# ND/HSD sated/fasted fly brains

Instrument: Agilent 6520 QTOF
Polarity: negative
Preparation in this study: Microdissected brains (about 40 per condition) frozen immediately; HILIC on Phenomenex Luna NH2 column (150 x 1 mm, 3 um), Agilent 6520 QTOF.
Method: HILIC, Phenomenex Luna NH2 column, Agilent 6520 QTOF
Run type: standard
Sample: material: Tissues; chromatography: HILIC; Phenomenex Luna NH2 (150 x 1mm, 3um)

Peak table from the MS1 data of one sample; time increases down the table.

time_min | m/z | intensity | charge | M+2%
21.85 | 967.997 | 9.5e2 | - | -
21.85 | 470.912 | 8.4e2 | - | -
21.85 | 529.881 | 8.0e2 | - | -
21.85 | 469.918 | 6.8e2 | - | -
21.85 | 430.916 | 6.7e2 | - | -
21.85 | 196.906 | 6.3e2 | - | -
21.87 | 600.868 | 1.2e3 | 1 | 52
21.87 | 475.843 | 9.0e2 | - | -
21.87 | 354.856 | 8.0e2 | - | -
21.87 | 284.940 | 7.6e2 | - | -
21.87 | 532.870 | 6.7e2 | - | -
21.87 | 353.860 | 6.1e2 | - | -
21.90 | 454.891 | 1.7e3 | - | -
21.90 | 300.917 | 9.7e2 | - | -
21.90 | 477.075 | 9.4e2 | - | -
21.90 | 150.937 | 8.3e2 | - | -
21.90 | 378.897 | 8.0e2 | - | -
21.92 | 380.914 | 9.5e2 | - | -
21.92 | 312.982 | 7.7e2 | - | -
21.92 | 608.854 | 6.1e2 | - | -
21.93 | 214.920 | 1.1e3 | - | -
21.93 | 490.912 | 1.1e3 | - | -
21.93 | 498.894 | 6.7e2 | - | -
21.95 | 210.915 | 1.7e3 | - | -
21.95 | 284.943 | 7.5e2 | - | -
21.95 | 196.908 | 7.1e2 | - | -
21.97 | 342.938 | 1.8e3 | - | -
21.97 | 436.926 | 1.2e3 | - | -
21.97 | 479.067 | 1.1e3 | - | -
21.97 | 252.924 | 7.4e2 | - | -
21.98 | 212.911 | 6.4e2 | - | -
22.00 | 297.001 | 6.1e2 | - | -
22.02 | 380.907 | 1.1e3 | - | -
22.02 | 214.917 | 1.0e3 | - | -
22.02 | 477.840 | 7.0e2 | - | -
22.02 | 458.827 | 6.9e2 | - | -
22.02 | 574.869 | 6.5e2 | - | -
22.02 | 374.853 | 6.4e2 | - | -
22.03 | 117.016 | 8.5e2 | - | -
22.03 | 134.974 | 7.7e2 | - | -
22.03 | 596.820 | 6.3e2 | - | -
22.03 | 533.815 | 6.3e2 | - | -
22.03 | 358.879 | 6.2e2 | - | -
22.05 | 192.907 | 1.2e3 | - | -
22.05 | 473.846 | 1.2e3 | - | -
22.05 | 208.935 | 1.1e3 | - | -
22.05 | 519.851 | 1.0e3 | - | -
22.07 | 579.818 | 8.5e2 | - | -
22.08 | 372.865 | 8.8e2 | - | -
22.08 | 270.936 | 8.8e2 | - | -
22.08 | 255.232 | 7.9e2 | - | -
22.08 | 143.107 | 7.8e2 | - | -
22.10 | 210.917 | 1.7e3 | - | -
22.10 | 114.925 | 9.1e2 | - | -
22.10 | 254.906 | 9.0e2 | - | -
22.10 | 430.835 | 8.7e2 | - | -
22.10 | 233.041 | 6.3e2 | - | -
22.10 | 175.950 | 6.3e2 | - | -
22.12 | 460.873 | 7.6e2 | - | -
22.12 | 198.952 | 6.5e2 | - | -
22.13 | 379.912 | 7.0e2 | - | -
22.15 | 173.076 | 1.2e3 | - | -
22.17 | 402.905 | 1.2e3 | - | -
22.18 | 270.942 | 1.2e3 | - | -
22.18 | 188.956 | 1.0e3 | - | -
22.18 | 347.929 | 8.3e2 | - | -
22.18 | 506.879 | 6.4e2 | - | -
22.20 | 192.902 | 1.3e3 | - | -
22.20 | 360.888 | 9.1e2 | - | -
22.22 | 425.908 | 1.2e3 | - | -
22.22 | 204.930 | 1.1e3 | - | -
22.22 | 454.888 | 1.1e3 | - | -
22.22 | 278.934 | 9.7e2 | - | -
22.22 | 158.935 | 7.8e2 | - | -
22.23 | 1002.923 | 1.6e3 | - | -
22.23 | 157.938 | 9.3e2 | - | -
22.23 | 278.939 | 9.2e2 | - | -
22.23 | 138.979 | 7.7e2 | - | -
22.23 | 590.842 | 6.5e2 | - | -
22.23 | 134.970 | 6.1e2 | - | -
22.25 | 324.928 | 1.9e3 | - | -
22.25 | 358.895 | 1.2e3 | - | -
22.25 | 228.944 | 1.2e3 | - | -
22.25 | 330.913 | 1.0e3 | - | -
22.25 | 425.904 | 7.8e2 | - | -
22.25 | 208.930 | 7.2e2 | - | -
22.25 | 438.881 | 6.6e2 | - | -
22.27 | 138.932 | 1.5e3 | - | -
22.28 | 401.908 | 1.6e3 | - | -
22.28 | 418.913 | 1.6e3 | - | -
22.28 | 212.910 | 7.9e2 | - | -
22.28 | 574.868 | 7.4e2 | - | -
22.28 | 158.937 | 7.2e2 | - | -
22.28 | 236.910 | 6.3e2 | - | -
22.30 | 255.232 | 7.1e2 | - | -
22.32 | 255.233 | 9.7e2 | - | -
22.33 | 382.897 | 1.5e3 | - | -
22.35 | 460.866 | 8.9e2 | - | -
22.37 | 479.878 | 6.8e2 | - | -
22.37 | 314.894 | 6.6e2 | - | -
